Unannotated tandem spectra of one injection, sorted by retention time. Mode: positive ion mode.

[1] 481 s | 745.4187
745.419 / 100

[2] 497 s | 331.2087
330.128 / 1; 330.207 / 1; 330.243 / 15; 331.209 / 100;
331.243 / 6

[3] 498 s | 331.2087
330.129 / 1; 330.243 / 15; 331.209 / 100; 331.243 / 6

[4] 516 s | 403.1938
259.078 / 17; 287.109 / 100; 343.125 / 2; 403.194 / 63

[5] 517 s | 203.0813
129.069 / 3; 131.085 / 6; 133.064 / 4; 143.086 / 4;
147.081 / 3; 157.076 / 5; 157.101 / 5; 159.091 / 53;
161.060 / 5; 161.096 / 5; 175.087 / 96; 175.111 / 6;
185.095 / 2; 203.084 / 100

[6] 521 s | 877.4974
877.497 / 100

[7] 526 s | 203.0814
105.033 / 6; 115.054 / 3; 131.086 / 12; 133.065 / 11;
143.086 / 4; 157.101 / 4; 159.080 / 11; 159.092 / 45;
161.060 / 12; 161.096 / 5; 175.087 / 94; 175.111 / 7;
185.096 / 3; 203.084 / 100

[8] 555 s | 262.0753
217.054 / 1; 234.081 / 59; 235.084 / 6; 262.076 / 100

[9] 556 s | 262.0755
217.055 / 1; 234.081 / 58; 235.084 / 5; 262.076 / 100

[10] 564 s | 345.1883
229.183 / 1; 230.187 / 1; 271.113 / 1; 285.121 / 1;
285.149 / 1; 303.947 / 1; 313.117 / 1; 327.130 / 1;
345.188 / 100

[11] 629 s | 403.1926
121.064 / 1; 123.079 / 1; 133.100 / 1; 182.116 / 1;
199.143 / 1; 255.136 / 1; 267.207 / 1; 269.117 / 1;
283.130 / 1; 297.087 / 1; 329.107 / 1; 331.209 / 55;
343.174 / 3; 403.190 / 100

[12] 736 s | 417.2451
345.187 / 2; 345.224 / 1; 385.162 / 1; 417.249 / 100

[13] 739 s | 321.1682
177.089 / 5; 201.091 / 3; 215.107 / 3; 243.137 / 4;
247.133 / 3; 261.113 / 3; 261.147 / 4; 265.228 / 3;
289.145 / 3; 321.166 / 100

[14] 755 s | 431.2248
359.204 / 100; 381.253 / 1; 431.222 / 43

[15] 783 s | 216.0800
95.049 / 6; 142.003 / 3; 142.996 / 34; 160.022 / 12;
216.082 / 100

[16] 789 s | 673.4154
102.055 / 3; 109.101 / 2; 121.101 / 2; 141.102 / 100;
142.087 / 3; 142.106 / 5; 200.092 / 5; 288.232 / 2;
289.215 / 4; 306.242 / 11; 393.210 / 2; 533.317 / 3;
645.417 / 2; 673.416 / 63

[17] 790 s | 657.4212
86.060 / 4; 107.085 / 3; 141.102 / 99; 142.106 / 6;
149.132 / 4; 200.091 / 5; 229.195 / 3; 255.209 / 5;
272.237 / 15; 273.221 / 3; 290.247 / 16; 517.326 / 4;
629.430 / 4; 657.421 / 100

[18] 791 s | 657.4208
86.060 / 4; 141.102 / 100; 142.106 / 5; 149.132 / 3;
200.091 / 6; 255.209 / 5; 272.237 / 14; 290.247 / 14;
291.249 / 3; 517.322 / 3; 629.422 / 3; 657.422 / 100

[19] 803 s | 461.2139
129.052 / 3; 238.999 / 7; 365.066 / 3; 375.142 / 13;
461.215 / 100

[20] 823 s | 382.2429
73.064 / 88; 85.065 / 3; 87.044 / 13; 145.086 / 100

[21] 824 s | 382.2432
73.065 / 98; 85.065 / 3; 87.044 / 14; 145.086 / 100

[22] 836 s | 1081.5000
85.027 / 4; 97.027 / 3; 115.038 / 3; 127.038 / 6;
133.049 / 4; 161.070 / 5; 205.096 / 7; 249.084 / 4;
549.348 / 4; 550.350 / 6; 551.353 / 5; 567.363 / 75;
568.366 / 100; 569.369 / 90

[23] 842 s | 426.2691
73.064 / 100; 87.044 / 5; 131.070 / 97; 145.086 / 41

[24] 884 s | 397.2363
107.085 / 36; 109.064 / 34; 115.075 / 44; 143.084 / 37;
145.100 / 34; 159.116 / 37; 161.095 / 35; 237.127 / 38;
253.067 / 100; 257.114 / 41; 267.137 / 35; 337.145 / 35;
383.999 / 89; 385.002 / 34

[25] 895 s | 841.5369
86.096 / 5; 143.082 / 2; 157.134 / 2; 185.128 / 4;
185.165 / 8; 186.112 / 18; 213.160 / 6; 214.119 / 2;
231.172 / 3; 256.165 / 3; 257.150 / 70; 300.191 / 5;
328.187 / 100; 399.224 / 26

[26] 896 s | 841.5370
86.096 / 6; 185.164 / 7; 186.112 / 14; 213.159 / 7;
256.166 / 5; 257.149 / 80; 328.186 / 100; 399.222 / 29

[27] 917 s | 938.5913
86.096 / 6; 185.127 / 3; 185.164 / 12; 186.112 / 13;
213.160 / 17; 215.137 / 5; 257.149 / 64; 284.194 / 5;
300.189 / 5; 328.186 / 100; 371.225 / 3; 399.223 / 48

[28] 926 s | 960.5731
350.204 / 5; 393.212 / 9; 449.273 / 33; 450.275 / 5;
506.294 / 22; 507.298 / 6; 562.357 / 24; 563.359 / 8;
605.362 / 16; 606.364 / 7; 633.394 / 16; 704.432 / 7;
718.446 / 6; 960.573 / 100

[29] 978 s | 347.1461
109.101 / 8; 139.038 / 4; 151.075 / 5; 161.095 / 5;
199.110 / 4; 213.126 / 4; 221.117 / 4; 227.142 / 6;
241.121 / 4; 255.137 / 4; 287.163 / 6; 315.161 / 7;
331.984 / 4; 347.142 / 100

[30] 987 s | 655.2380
477.226 / 10; 493.220 / 8; 503.204 / 6; 507.238 / 13;
508.247 / 100; 509.217 / 25; 523.236 / 14; 524.238 / 6;
533.222 / 15; 534.228 / 15; 537.213 / 37; 551.230 / 9;
568.233 / 18; 595.217 / 13

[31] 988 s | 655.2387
477.227 / 7; 493.226 / 9; 503.206 / 7; 507.242 / 13;
508.247 / 100; 509.217 / 20; 523.234 / 13; 524.236 / 7;
533.216 / 11; 534.227 / 17; 537.212 / 40; 551.225 / 8;
568.231 / 20; 595.220 / 12

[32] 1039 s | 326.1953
83.085 / 45; 118.956 / 44; 143.106 / 100; 199.063 / 44;
270.147 / 71; 284.200 / 99; 298.129 / 75; 308.166 / 71;
308.201 / 44

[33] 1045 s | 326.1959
123.081 / 97; 284.201 / 100; 294.149 / 92

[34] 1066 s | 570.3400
86.096 / 14; 87.100 / 4; 104.106 / 3; 125.000 / 9;
184.073 / 100; 185.077 / 38; 186.078 / 27

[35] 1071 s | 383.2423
383.080 / 100; 383.128 / 96; 383.181 / 30; 383.231 / 14

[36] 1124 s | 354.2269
226.043 / 100

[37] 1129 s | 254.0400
131.073 / 5; 144.081 / 1; 158.096 / 24; 159.100 / 1;
172.112 / 2; 173.120 / 100; 174.123 / 5; 197.974 / 1;
211.989 / 1; 223.989 / 1; 254.036 / 71

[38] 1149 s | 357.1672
109.100 / 1; 137.095 / 1; 171.116 / 1; 195.116 / 2;
209.132 / 1; 249.073 / 54; 269.152 / 3; 279.172 / 1;
283.169 / 2; 297.148 / 2; 297.183 / 2; 325.178 / 2;
339.232 / 2; 357.166 / 100

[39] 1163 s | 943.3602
797.299 / 6; 810.309 / 12; 811.317 / 38; 812.322 / 32;
813.328 / 10; 851.315 / 15; 852.316 / 18; 853.319 / 5;
870.329 / 8; 871.331 / 6; 883.341 / 10; 884.342 / 12;
885.354 / 5; 943.361 / 100

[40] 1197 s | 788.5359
73.065 / 100; 87.044 / 23; 145.086 / 81; 163.829 / 4

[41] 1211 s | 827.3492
681.293 / 5; 694.299 / 4; 695.306 / 16; 696.312 / 7;
697.313 / 3; 735.302 / 8; 736.306 / 3; 753.315 / 5;
754.317 / 11; 755.327 / 4; 767.325 / 7; 768.336 / 3;
795.317 / 3; 827.349 / 100

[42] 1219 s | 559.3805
66.012 / 5; 93.069 / 4; 117.055 / 4; 149.096 / 5;
201.090 / 4; 309.979 / 4; 533.089 / 5; 559.384 / 100

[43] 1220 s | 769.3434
72.063 / 1; 609.269 / 2; 623.287 / 4; 624.293 / 2;
637.298 / 6; 638.303 / 4; 682.297 / 2; 683.300 / 2;
695.305 / 5; 696.314 / 11; 697.310 / 4; 709.324 / 2;
710.326 / 2; 769.343 / 100

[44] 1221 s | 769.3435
609.263 / 3; 610.265 / 2; 623.282 / 3; 636.288 / 2;
637.299 / 7; 638.304 / 4; 682.292 / 2; 683.296 / 2;
695.314 / 4; 696.316 / 12; 697.317 / 6; 709.319 / 2;
710.319 / 2; 769.343 / 100

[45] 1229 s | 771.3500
183.862 / 4; 209.213 / 4; 215.010 / 4; 370.925 / 4;
383.651 / 4; 439.931 / 4; 501.878 / 4; 538.296 / 4;
615.219 / 4; 625.287 / 6; 638.303 / 4; 697.315 / 5;
698.314 / 7; 771.348 / 100

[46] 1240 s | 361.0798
115.921 / 1; 119.086 / 1; 127.940 / 1; 136.138 / 1;
197.131 / 1; 207.118 / 1; 211.113 / 1; 221.133 / 2;
236.155 / 1; 249.128 / 1; 264.152 / 1; 343.069 / 1;
346.056 / 5; 361.077 / 100

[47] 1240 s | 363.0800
91.094 / 1; 142.963 / 1; 153.854 / 1; 207.116 / 1;
221.132 / 1; 249.125 / 1; 264.152 / 1; 345.068 / 1;
348.054 / 3; 348.146 / 1; 363.076 / 100

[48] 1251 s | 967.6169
70.898 / 2; 74.012 / 3; 292.722 / 2; 332.413 / 2;
380.775 / 2; 423.229 / 2; 457.790 / 2; 478.809 / 2;
486.509 / 2; 535.221 / 2; 555.867 / 2; 618.362 / 2;
841.451 / 2; 967.617 / 100

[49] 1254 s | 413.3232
412.167 / 2; 413.177 / 12; 413.323 / 100

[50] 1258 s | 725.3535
126.052 / 2; 191.815 / 2; 194.943 / 2; 208.863 / 2;
323.155 / 2; 350.180 / 2; 398.004 / 2; 444.451 / 3;
450.989 / 2; 565.272 / 4; 652.321 / 6; 697.320 / 22;
698.319 / 6; 725.353 / 100

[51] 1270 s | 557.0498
91.054 / 13; 165.070 / 18; 179.085 / 27; 193.101 / 26;
194.109 / 88; 196.996 / 100; 198.994 / 98; 222.103 / 15;
273.027 / 40; 275.025 / 41; 283.132 / 40; 338.131 / 14;
339.139 / 29; 395.200 / 18

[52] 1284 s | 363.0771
60.060 / 1; 73.023 / 1; 94.955 / 1; 97.005 / 1;
119.162 / 1; 221.132 / 1; 236.153 / 1; 249.124 / 1;
281.152 / 1; 345.063 / 1; 346.415 / 1; 348.055 / 3;
359.996 / 2; 363.075 / 100

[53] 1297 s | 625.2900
461.223 / 4; 487.236 / 5; 501.219 / 3; 504.245 / 3;
505.253 / 5; 515.233 / 4; 537.276 / 11; 545.254 / 8;
546.256 / 10; 547.260 / 100; 566.275 / 7; 575.254 / 30;
607.281 / 9; 625.290 / 7

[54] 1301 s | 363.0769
221.131 / 1; 236.155 / 1; 249.125 / 1; 317.072 / 1;
317.101 / 1; 345.064 / 1; 348.054 / 3; 348.142 / 1;
359.997 / 1; 363.077 / 100

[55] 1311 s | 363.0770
109.101 / 1; 118.108 / 1; 159.848 / 1; 241.087 / 1;
264.150 / 1; 284.069 / 2; 285.075 / 2; 299.090 / 3;
303.086 / 3; 317.101 / 4; 348.054 / 3; 349.006 / 1;
359.998 / 2; 363.077 / 100

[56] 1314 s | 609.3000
461.230 / 8; 462.234 / 11; 463.239 / 10; 494.260 / 3;
521.243 / 3; 533.254 / 10; 547.262 / 4; 548.273 / 19;
549.276 / 100; 565.284 / 6; 577.265 / 5; 580.258 / 3;
581.291 / 2; 609.296 / 74

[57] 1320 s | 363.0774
93.116 / 1; 156.068 / 1; 210.093 / 1; 236.156 / 1;
244.812 / 1; 284.069 / 1; 285.075 / 1; 299.093 / 2;
303.087 / 2; 317.102 / 5; 348.053 / 3; 351.021 / 1;
359.999 / 2; 363.078 / 100

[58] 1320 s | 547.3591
89.059 / 3; 95.085 / 3; 433.238 / 29; 446.209 / 11;
460.225 / 63; 461.233 / 100; 462.237 / 6; 473.234 / 10;
474.244 / 7; 487.247 / 4; 515.248 / 3; 519.276 / 10;
532.248 / 5; 547.357 / 44

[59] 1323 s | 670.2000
494.098 / 5; 495.102 / 4; 495.154 / 5; 496.151 / 100;
497.149 / 3; 508.113 / 5; 522.129 / 14; 523.134 / 73;
524.145 / 4; 555.159 / 3; 582.188 / 7; 595.155 / 3;
601.682 / 3; 610.184 / 53

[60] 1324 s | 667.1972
283.263 / 6; 311.293 / 3; 492.102 / 5; 493.108 / 4;
494.152 / 100; 495.158 / 4; 506.116 / 5; 520.131 / 15;
521.135 / 79; 522.146 / 11; 553.154 / 3; 580.191 / 5;
593.158 / 3; 608.183 / 52

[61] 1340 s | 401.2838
69.069 / 10; 109.064 / 9; 123.079 / 13; 207.116 / 11;
221.096 / 25; 247.112 / 17; 261.127 / 22; 262.133 / 10;
275.142 / 10; 288.149 / 9; 289.160 / 22; 303.173 / 14;
385.253 / 23; 401.283 / 100

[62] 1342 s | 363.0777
92.961 / 1; 96.080 / 1; 103.866 / 1; 123.830 / 1;
166.988 / 1; 202.996 / 1; 249.125 / 2; 280.092 / 1;
345.067 / 1; 348.053 / 3; 360.001 / 2; 363.077 / 100

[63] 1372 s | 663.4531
147.116 / 1; 307.108 / 1; 327.078 / 4; 363.172 / 2;
383.140 / 27; 439.203 / 82; 495.266 / 100; 551.327 / 7

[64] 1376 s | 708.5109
227.201 / 4; 236.150 / 2; 262.254 / 3; 363.172 / 1;
383.139 / 6; 439.148 / 1; 439.203 / 36; 472.359 / 1;
495.266 / 100; 551.328 / 22; 607.389 / 3; 635.236 / 2;
677.243 / 2; 678.218 / 2

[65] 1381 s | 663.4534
171.092 / 1; 307.112 / 1; 327.078 / 4; 363.173 / 2;
383.141 / 27; 435.928 / 1; 439.203 / 73; 495.266 / 100;
540.481 / 1; 551.330 / 6

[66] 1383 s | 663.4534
73.086 / 2; 88.099 / 2; 107.858 / 2; 123.894 / 2;
299.935 / 2; 307.107 / 2; 327.078 / 3; 363.174 / 2;
382.471 / 2; 383.140 / 27; 439.203 / 83; 495.266 / 100;
547.299 / 2; 551.328 / 7

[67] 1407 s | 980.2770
91.057 / 30; 149.044 / 27; 167.055 / 65; 225.043 / 58;
227.023 / 19; 239.095 / 59; 283.031 / 12; 285.010 / 27;
299.061 / 100; 303.023 / 13; 344.974 / 30; 355.070 / 14;
359.029 / 78; 418.999 / 12

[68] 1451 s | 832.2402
91.057 / 30; 149.045 / 18; 167.055 / 47; 221.084 / 14;
225.043 / 30; 239.095 / 57; 268.979 / 17; 285.010 / 37;
299.062 / 100; 303.021 / 20; 344.977 / 23; 355.070 / 32;
359.028 / 42; 418.995 / 15

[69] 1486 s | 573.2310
168.955 / 1; 198.965 / 5; 210.963 / 1; 228.975 / 1;
270.986 / 33; 271.990 / 2; 273.178 / 1; 288.997 / 3;
312.011 / 1; 345.023 / 7; 527.108 / 1; 568.739 / 1;
573.231 / 100

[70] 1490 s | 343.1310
58.049 / 4; 102.074 / 6; 137.861 / 6; 168.121 / 5;
185.994 / 5; 214.932 / 5; 240.233 / 9; 300.771 / 7;
343.133 / 100

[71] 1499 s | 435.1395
102.082 / 4; 131.085 / 7; 178.978 / 6; 243.899 / 4;
321.005 / 6; 355.060 / 5; 367.066 / 9; 369.084 / 17;
389.108 / 40; 394.110 / 5; 407.118 / 100; 412.123 / 50;
430.132 / 29; 435.136 / 11

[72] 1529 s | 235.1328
147.080 / 35; 147.117 / 37; 149.023 / 100; 151.075 / 40;
161.096 / 63; 161.132 / 35; 171.117 / 41; 175.075 / 55;
175.111 / 79; 179.107 / 98; 189.091 / 55; 189.127 / 55;
193.122 / 96; 217.086 / 35

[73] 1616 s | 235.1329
149.023 / 45; 151.076 / 15; 161.096 / 26; 175.076 / 20;
175.112 / 31; 179.070 / 14; 179.107 / 32; 189.091 / 19;
189.128 / 18; 193.122 / 32; 199.112 / 15; 217.086 / 15;
217.123 / 20; 235.130 / 100

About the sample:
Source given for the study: environmental samples
MS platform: Q Exactive
Study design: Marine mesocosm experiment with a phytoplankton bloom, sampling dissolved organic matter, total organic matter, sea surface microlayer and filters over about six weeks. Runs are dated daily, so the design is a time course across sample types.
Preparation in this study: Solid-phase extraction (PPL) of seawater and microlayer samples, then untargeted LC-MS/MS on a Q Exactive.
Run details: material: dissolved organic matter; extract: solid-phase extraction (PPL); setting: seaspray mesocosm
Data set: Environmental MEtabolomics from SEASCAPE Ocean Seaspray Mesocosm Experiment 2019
